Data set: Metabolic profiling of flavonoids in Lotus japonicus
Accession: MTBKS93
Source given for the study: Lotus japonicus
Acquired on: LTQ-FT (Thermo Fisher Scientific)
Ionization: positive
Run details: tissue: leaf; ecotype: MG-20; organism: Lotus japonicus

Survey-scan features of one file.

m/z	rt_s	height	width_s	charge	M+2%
799.2285	1912	1.4e5	10	1	10
1124.6201	1916	3.5e5	4	-	-
1123.6294	1918	4.3e5	4	-	-
609.2719	1921	1.6e5	3	-	-
1124.6481	1923	2.8e5	5	-	-
757.2180	1928	1.0e5	9	1	-
1123.6393	1930	3.8e5	5	-	-
609.2706	1933	1.4e5	3	-	-
235.1805	1934	1.9e5	4	-	-
271.1882	1939	1.7e5	2	-	-
1123.6374	1940	4.9e5	3	-	-
1125.6349	1944	1.1e5	3	-	-
235.1770	1950	1.5e5	4	-	-
1123.6462	1951	5.0e5	3	-	-
1123.6345	1957	4.0e5	5	-	-
207.1610	1960	9.4e4	4	-	-
1123.6409	1966	4.3e5	6	-	-
271.1888	1974	1.7e5	3	-	-
609.2672	1976	1.5e5	3	-	-
911.1906	1980	9.3e4	4	-	-
1123.6067	1981	5.2e5	3	1	-
911.2183	1981	1.5e5	13	2	-
614.1281	1982	9.5e4	5	-	-
595.1655	1982	4.9e6	11	-	-
1213.3122	1982	1.0e5	14	1	-
597.1721	1983	2.0e5	11	-	-
1189.3240	1983	1.4e5	11	1	-
1210.8027	1983	2.3e5	3	2	-
595.1465	1984	1.1e5	10	-	-
1208.2971	1984	1.0e5	11	2	-
596.1691	1985	1.3e6	12	-	-
297.5831	1985	5.2e5	11	1	-
1212.3095	1985	2.7e5	14	-	-
297.5806	1985	2.2e5	11	1	-
1206.3508	1985	1.1e5	10	-	-
617.1476	1987	1.8e5	19	1	-
235.1805	1989	1.4e5	3	-	-
1123.6361	1990	4.2e5	3	-	-
609.2622	1990	1.4e5	5	-	-
609.2706	1995	1.4e5	3	-	-
1123.6427	1996	5.4e5	3	-	-
271.1874	2001	1.4e5	2	-	-
235.1793	2003	1.7e5	3	-	-
235.1811	2006	1.7e5	3	-	-
271.1895	2017	2.0e5	3	-	-
617.1473	2026	1.7e5	22	-	-
1123.6394	2027	5.1e5	3	-	-
1211.3060	2027	4.2e5	17	1	22
1208.2963	2027	9.6e4	16	2	-
595.1654	2030	5.9e6	13	1	4
297.5830	2030	6.1e5	12	2	-
297.5806	2030	2.6e5	12	2	-
596.1574	2030	1.9e5	10	-	-
1123.6404	2030	3.1e5	6	-	-
595.9539	2034	2.0e6	6	-	-
911.2183	2035	1.7e5	16	2	-
1123.6355	2036	3.4e5	3	-	-
1123.6437	2040	5.2e5	3	-	-
1123.6029	2043	3.9e5	4	-	-
1123.6364	2047	3.4e5	3	-	-
1123.6392	2054	3.9e5	2	-	-
1125.6538	2059	1.3e5	6	-	-
741.2232	2071	1.8e5	8	1	9
1125.6488	2075	1.5e5	2	-	-
565.1550	2079	1.1e6	10	1	3
1151.2843	2079	1.8e5	8	1	19
1123.6370	2081	4.7e5	3	-	-
1123.6312	2089	6.3e5	5	-	-
609.2699	2089	1.7e5	4	1	-
271.1901	2091	1.9e5	3	-	-
1123.6340	2096	4.9e5	3	-	-
786.3021	2097	9.5e4	11	1	10
1123.6407	2101	4.6e5	3	-	-
741.2232	2105	2.6e5	9	1	11
1123.6335	2105	4.0e5	4	-	-
1124.7445	2106	2.0e5	3	-	-
1101.4073	2107	1.3e5	7	-	-
271.1871	2112	2.4e5	3	-	-
297.0967	2112	9.7e4	12	-	-
1123.6483	2113	4.9e5	2	-	-
609.2694	2115	1.6e5	3	-	-
609.2655	2118	2.0e5	3	1	-
1123.6377	2124	5.0e5	6	-	-
1125.6434	2124	1.2e5	8	-	-
609.2677	2126	1.5e5	3	-	-
207.1567	2128	1.0e5	4	-	-
609.2695	2131	1.5e5	3	-	-
1123.6390	2132	6.0e5	4	-	-
703.1478	2134	1.5e5	11	1	8
1123.6292	2135	5.5e5	3	-	-
681.1658	2136	7.7e5	12	1	-
1123.6191	2137	4.3e5	3	-	-
609.2684	2137	1.8e5	3	-	-
1123.6318	2138	3.8e5	3	-	-
1123.6439	2142	4.2e5	3	-	-
235.1790	2151	1.7e5	3	-	-
1123.6379	2153	5.0e5	4	-	-
321.1089	2155	2.0e5	3	-	-
827.2599	2155	1.4e5	13	1	12
609.2643	2158	1.7e5	4	-	-
1123.6408	2164	5.2e5	4	-	-
609.2694	2164	2.1e5	3	1	-
1123.6359	2167	5.4e5	3	-	-
1124.7340	2167	3.8e5	3	-	-
1125.6537	2177	1.2e5	4	-	-
609.2692	2179	1.9e5	3	-	-
497.2000	2179	1.4e5	8	1	-
492.2438	2181	2.1e5	10	1	-
327.1073	2183	1.3e5	10	-	-
609.2602	2183	1.9e5	3	-	-
1123.6374	2185	6.6e5	5	-	-
810.4142	2187	1.3e5	161	2	-
579.1586	2192	1.9e5	3	-	-
1124.6364	2194	2.8e5	5	-	-
290.0860	2194	1.1e5	8	-	-
579.1705	2199	7.0e6	17	1	4
289.5855	2199	7.9e5	16	2	-
725.2287	2199	4.6e5	14	1	-
289.5832	2199	3.5e5	16	2	-
433.1129	2199	2.7e5	16	1	-
1123.6414	2203	3.6e5	3	-	-
378.0350	2205	1.4e5	9	-	-
1179.3165	2206	2.6e5	22	1	21
1157.3345	2206	1.3e5	20	-	-
887.2259	2210	1.2e5	10	2	-
1123.6304	2211	6.6e5	3	-	-
601.1525	2211	1.1e5	26	1	-
1123.6295	2217	7.4e5	4	-	-
609.2696	2220	1.6e5	3	-	-
207.1590	2220	1.0e5	4	-	-
235.1792	2223	1.4e5	3	-	-
811.4808	2224	9.6e4	1	-	-
609.2692	2225	1.7e5	3	-	-
1123.6389	2229	5.2e5	8	-	-
271.1898	2233	1.9e5	2	-	-
207.1607	2233	9.4e4	6	-	-
1123.6435	2238	4.3e5	3	-	-
609.2729	2239	1.9e5	4	-	-
1123.6405	2242	6.0e5	3	-	-
609.2674	2243	1.6e5	3	-	-
1123.6353	2251	4.7e5	4	-	-
609.2665	2251	1.8e5	3	-	-
235.1783	2253	1.7e5	3	-	-
1123.6448	2255	5.4e5	3	-	-
609.2694	2255	2.2e5	3	-	-
1123.6333	2258	5.1e5	3	-	-
841.2756	2261	9.7e5	13	1	11
863.2573	2261	2.1e5	17	1	12
327.1073	2261	1.1e5	12	1	-
609.2654	2263	1.5e5	3	-	-
235.1806	2268	1.8e5	3	-	-
609.2647	2269	1.5e5	3	1	-
1123.6396	2272	4.7e5	3	-	-
224.1845	2277	1.7e5	4	-	-
1123.6442	2279	4.6e5	4	-	-
1123.6397	2282	3.6e5	3	-	-
609.2576	2286	1.8e5	4	-	-
1123.6347	2287	4.3e5	6	-	-
609.2665	2290	2.0e5	3	-	-
271.1889	2298	2.0e5	3	-	-
1123.6387	2299	4.2e5	4	-	-
1123.6448	2306	4.8e5	3	-	-
609.2704	2306	1.6e5	3	-	-
1123.6468	2311	5.8e5	2	-	-
1123.6444	2319	4.4e5	3	-	-
271.1882	2319	1.9e5	3	-	-
1124.7308	2324	3.5e5	3	-	-
667.2972	2324	2.0e5	10	-	-
1123.6369	2328	5.5e5	6	-	-
624.2285	2331	1.0e5	11	1	-
609.2713	2331	2.2e5	3	-	-
847.1928	2331	1.2e5	6	-	-
1123.6437	2334	4.3e5	3	-	-
271.1886	2334	1.9e5	3	-	-
847.1712	2335	1.2e5	5	-	-
519.2072	2336	1.2e5	13	1	-
536.2337	2337	1.2e5	15	-	-
847.3187	2339	1.0e5	7	-	-
609.2661	2341	1.9e5	3	-	-
1493.2162	2341	1.1e5	3	-	-
235.1791	2343	1.6e5	6	-	-
1369.0351	2345	1.1e5	3	-	-
1123.6366	2346	7.6e5	3	-	-
1368.8694	2346	1.8e5	3	-	-
609.2662	2347	1.4e5	3	-	-
1123.6344	2350	4.9e5	3	-	-
609.2661	2351	1.7e5	2	-	-
1492.8706	2353	1.1e5	3	-	-
667.2973	2353	1.8e5	10	1	8
1368.7020	2354	1.1e5	3	-	-
1101.6948	2358	2.1e5	2029	1	-
580.0972	2358	1.0e5	10	-	-
578.1503	2358	9.8e4	11	1	-
879.1286	2358	9.8e4	15	1	-
609.2805	2359	2.6e5	964	-	-
580.0884	2360	4.0e5	4	-	-
609.2707	2364	2.5e5	3	-	-
1123.6439	2366	5.0e5	7	-	-
224.1852	2366	1.2e5	3	-	-
609.2725	2370	1.7e5	3	-	-
746.3074	2375	1.1e5	10	1	10
1123.6291	2376	5.3e5	3	-	-
1123.6351	2381	5.6e5	3	-	-
778.7922	2383	1.4e5	3	-	-
1123.6302	2387	5.5e5	4	-	-
609.2709	2388	1.6e5	3	-	-
235.1803	2388	1.5e5	3	-	-
1123.6400	2403	3.7e5	4	-	-
1123.6479	2408	5.3e5	4	-	-
235.1797	2409	1.4e5	3	-	-
1123.6395	2415	5.6e5	3	-	-
1123.6419	2421	6.9e5	6	-	-
609.2668	2421	2.4e5	3	-	-
1101.3323	2421	1.7e5	3	-	-
224.1830	2422	1.6e5	3	-	-
1124.7423	2426	2.7e5	3	-	-
235.1805	2431	2.3e5	3	-	-
271.1894	2435	2.4e5	3	-	-
235.1803	2437	2.2e5	3	-	-
1125.6501	2440	1.4e5	2	-	-
810.3960	2447	1.2e5	4	-	-
1123.6406	2450	5.8e5	4	-	-
224.1849	2452	1.5e5	3	-	-
1124.7479	2456	2.9e5	4	-	-
1123.6390	2457	5.2e5	3	-	-
1123.6319	2468	3.7e5	4	-	-
1125.7506	2472	1.4e5	4	-	-
609.2660	2474	1.7e5	3	-	-
609.2645	2481	1.7e5	3	-	-
1123.6459	2483	7.0e5	3	-	-
610.2838	2483	1.0e5	794	-	-
271.1875	2486	2.5e5	3	-	-
271.1892	2493	2.1e5	3	-	-
1125.6409	2495	1.2e5	4	-	-
1124.7329	2497	2.9e5	3	-	-
609.2701	2498	1.3e5	3	-	-
1123.6463	2499	5.1e5	4	-	-
609.2704	2504	1.6e5	3	-	-
1123.6306	2509	5.6e5	3	-	-
235.1823	2511	1.8e5	3	-	-
1123.6385	2516	5.1e5	7	-	-
609.2726	2524	1.7e5	3	-	-
235.1817	2525	1.8e5	3	-	-
1123.6465	2531	7.1e5	6	-	-
609.2717	2538	1.8e5	4	-	-
235.1811	2540	2.1e5	3	-	-
609.2687	2543	1.9e5	3	-	-
235.1829	2551	2.4e5	3	-	-
207.1593	2554	1.0e5	3	-	-
609.2695	2560	2.2e5	4	1	-
235.1803	2561	1.9e5	3	-	-
1123.6387	2562	5.4e5	7	-	-
235.1794	2570	3.1e5	4	-	-
609.2725	2578	1.7e5	3	-	-
207.1615	2581	1.0e5	3	-	-
810.3881	2584	9.3e4	3	-	-
1123.6410	2592	5.4e5	11	-	-
1091.5620	2600	1.1e5	13	1	20
697.1973	2608	1.1e5	12	1	10
714.2236	2609	2.7e5	10	1	9
271.1882	2611	2.1e5	3	-	-
1077.5467	2623	1.1e5	11	1	19
1124.7501	2624	3.5e5	3	-	-
1125.6007	2626	1.3e5	6	-	-
609.2705	2632	1.8e5	3	-	-
1123.6368	2638	7.4e5	3	-	-
1123.7304	2639	4.6e5	4	-	-
378.0359	2640	1.6e5	7	-	-
609.2677	2640	1.5e5	3	1	-
1124.7294	2646	2.7e5	3	-	-
1123.6360	2648	4.4e5	5	-	-
609.2658	2648	1.5e5	4	1	-
609.2652	2652	1.6e5	3	-	-
1123.6318	2666	6.6e5	3	-	-
1123.7432	2670	7.2e5	4	-	-
810.3946	2670	1.3e5	3	-	-
1123.6423	2671	6.3e5	3	-	-
631.2957	2672	2.1e5	12	2	-
235.1796	2672	2.6e5	3	-	-
1262.0953	2672	1.1e5	3	-	-
235.1828	2673	2.0e5	3	-	-
1261.5838	2675	3.0e5	14	1	-
1123.6313	2676	7.9e5	3	-	-
235.1809	2679	1.8e5	3	-	-
1123.7401	2689	4.5e5	5	-	-
1123.6410	2694	5.9e5	4	-	-
609.2643	2694	2.1e5	3	-	-
1123.6390	2702	6.0e5	6	-	-
271.1891	2702	2.4e5	3	-	-
235.1785	2702	1.8e5	3	-	-
810.3995	2703	1.1e5	3	-	-
1123.6438	2708	5.8e5	5	-	-
1123.6431	2717	5.1e5	2	-	-
271.1901	2717	2.5e5	3	-	-
1123.6397	2719	4.7e5	4	-	-
1123.6384	2726	5.8e5	4	-	-
1124.7329	2727	2.5e5	3	-	-
1123.6362	2730	4.2e5	2	-	-
609.2657	2733	1.5e5	3	-	-
271.1885	2735	2.1e5	4	-	-
1123.6423	2740	3.7e5	3	-	-
235.1808	2741	2.2e5	2	-	-
811.4176	2747	1.0e5	363	-	-
1123.6362	2749	6.0e5	2	-	-
609.2708	2759	1.7e5	3	-	-
1123.6440	2763	4.1e5	4	-	-
609.2722	2763	1.5e5	3	1	-
271.1896	2764	2.4e5	3	-	-
1125.6442	2764	1.1e5	7	-	-
1123.6313	2765	5.4e5	5	-	-
1284.2976	2768	1.0e5	4	-	-
1284.0975	2769	1.0e5	2	-	-
1124.7426	2783	4.3e5	3	-	-
609.2725	2789	2.3e5	3	-	-
810.4142	2789	1.6e5	793	-	-
1123.6379	2790	6.9e5	2	-	-
651.3022	2795	2.9e5	12	1	7
235.1789	2796	2.6e5	3	-	-
1124.7298	2797	2.9e5	3	-	-
1123.6435	2801	6.8e5	7	-	-
271.1885	2801	2.6e5	3	1	-
1123.7251	2802	5.2e5	5	-	-
810.3959	2804	9.7e4	3	-	-
1123.6449	2806	5.3e5	3	-	-
1123.6463	2812	6.3e5	2	-	-
810.9158	2813	1.3e5	795	-	-
235.1810	2816	1.9e5	3	-	-
609.2541	2819	2.6e5	4	-	-
1123.6426	2820	6.7e5	5	-	-
609.2722	2825	1.9e5	4	-	-
1123.6400	2832	6.4e5	4	-	-
207.1579	2832	9.8e4	3	-	-
1124.7298	2834	3.8e5	4	-	-
1123.6360	2842	6.6e5	4	-	-
609.2669	2845	1.4e5	3	-	-
1123.6329	2850	6.6e5	4	-	-
271.1868	2851	2.2e5	3	1	-
1123.6362	2854	5.6e5	3	-	-
1123.6425	2857	6.1e5	5	-	-
1125.6185	2858	1.4e5	5	-	-
1123.6451	2862	5.2e5	4	-	-
1124.7311	2863	4.2e5	3	-	-
609.2687	2863	1.7e5	2	-	-
609.2710	2867	1.6e5	3	-	-
271.1874	2869	2.2e5	5	1	-
1123.6432	2870	7.6e5	5	-	-
1125.6829	2870	2.1e5	666	-	-
609.2641	2876	2.4e5	3	1	-
235.1796	2880	2.4e5	3	-	-
207.1605	2880	1.3e5	3	-	-
271.1899	2881	2.3e5	3	-	-
1123.6396	2887	4.3e5	4	-	-
235.1797	2888	2.2e5	2	-	-
609.2657	2888	2.7e5	3	-	-
380.0340	2888	1.0e5	3	-	-
1123.6420	2893	5.8e5	5	-	-
609.2730	2902	2.3e5	4	-	-
1123.6427	2904	6.4e5	4	-	-
1123.6352	2913	6.3e5	4	-	-
609.2724	2916	1.9e5	2	1	-
1123.6371	2919	6.7e5	3	-	-
1123.6763	2923	9.5e5	658	-	-
609.2715	2923	2.9e5	3	-	-
1125.6073	2923	2.7e5	4	-	-
1123.6457	2927	6.3e5	3	-	-
207.1565	2929	1.1e5	3	-	-
609.2683	2935	2.0e5	3	-	-
609.2658	2941	1.9e5	3	-	-
1102.6357	2941	1.0e5	3	-	-
707.3594	2942	1.1e5	14	1	-
712.3147	2942	1.0e5	12	1	8
1123.6422	2944	5.1e5	4	-	-
1123.6368	2948	5.4e5	2	-	-
235.1796	2955	2.1e5	6	-	-
271.1881	2956	2.0e5	2	-	-
1125.6388	2957	1.7e5	4	-	-
1123.6434	2958	5.4e5	3	-	-
1123.6335	2963	5.7e5	3	-	-
271.1895	2964	2.4e5	3	-	-
1123.6429	2967	5.1e5	3	-	-
1123.6380	2971	7.3e5	6	-	-
1102.3983	2971	1.3e5	4	-	-
1123.7412	2982	4.8e5	3	-	-
609.2702	2984	1.5e5	3	-	-
728.2392	2986	1.9e5	13	1	9
1124.6798	2992	6.0e5	658	-	-
1125.5959	2996	1.8e5	3	-	-
271.1886	2998	2.7e5	3	-	-
810.3893	2998	1.0e5	2	-	-
609.2697	3074	1.6e5	3	-	-
810.3955	3074	1.4e5	3	-	-
609.2797	3086	2.0e5	9	-	-
1101.6929	3093	2.6e5	9	1	23
814.9851	3093	9.6e4	26	1	82
609.2712	3098	2.5e5	3	-	-
814.9715	3107	1.2e5	2	-	-
609.2618	3119	1.4e5	3	-	-
309.9966	3122	9.6e4	3	-	-
609.2779	3124	6.9e5	3	-	-
480.9802	3124	1.9e5	3	-	-
